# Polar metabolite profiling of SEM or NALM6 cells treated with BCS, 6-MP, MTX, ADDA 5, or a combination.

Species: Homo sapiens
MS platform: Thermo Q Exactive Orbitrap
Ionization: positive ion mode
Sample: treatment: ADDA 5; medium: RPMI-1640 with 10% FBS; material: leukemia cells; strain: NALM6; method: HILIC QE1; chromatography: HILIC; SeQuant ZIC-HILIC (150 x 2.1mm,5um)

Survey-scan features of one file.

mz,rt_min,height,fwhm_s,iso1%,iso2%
217.107,2.17,3.8e5,8,-,-
427.094,2.17,3.5e5,8,-,-
529.047,2.17,3.3e5,10,-,-
370.458,2.17,2.7e5,18,-,-
115.050,2.17,2.7e5,141,-,-
366.242,2.17,2.7e5,16,-,-
236.127,2.17,2.5e5,18,-,-
175.148,2.17,2.3e5,16,-,-
120.102,2.17,1.8e5,22,-,-
136.021,2.17,1.8e5,94,-,-
135.116,2.17,1.7e5,22,-,-
444.379,2.17,1.6e5,11,-,-
237.169,2.20,7.8e5,8,-,-
343.295,2.20,7.2e5,10,-,-
146.096,2.20,4.8e5,14,-,-
272.258,2.20,4.8e5,11,-,-
216.195,2.20,4.6e5,8,-,-
92.567,2.20,3.7e5,22,-,-
258.169,2.20,3.7e5,16,-,-
420.274,2.20,2.0e5,14,-,-
110.071,2.20,2.0e5,29,-,-
91.724,2.20,1.8e5,27,-,-
198.148,2.22,7.7e5,6,-,-
338.097,2.22,5.3e5,22,-,-
336.081,2.22,5.1e5,8,-,-
243.099,2.22,4.3e5,6,-,-
224.028,2.22,3.6e5,6,-,-
131.081,2.22,1.3e5,10,-,-
350.079,2.25,6.3e5,13,-,-
447.096,2.25,5.2e5,8,-,-
180.101,2.25,3.3e5,16,-,-
287.232,2.25,2.9e5,8,-,-
405.140,2.25,2.9e5,10,-,-
341.170,2.25,2.6e5,13,-,-
506.086,2.25,2.4e5,31,-,-
184.133,2.25,2.4e5,11,-,-
370.469,2.25,2.3e5,22,-,-
435.149,2.25,2.1e5,18,-,-
131.085,2.25,1.5e5,13,-,-
120.080,2.25,1.3e5,8,-,-
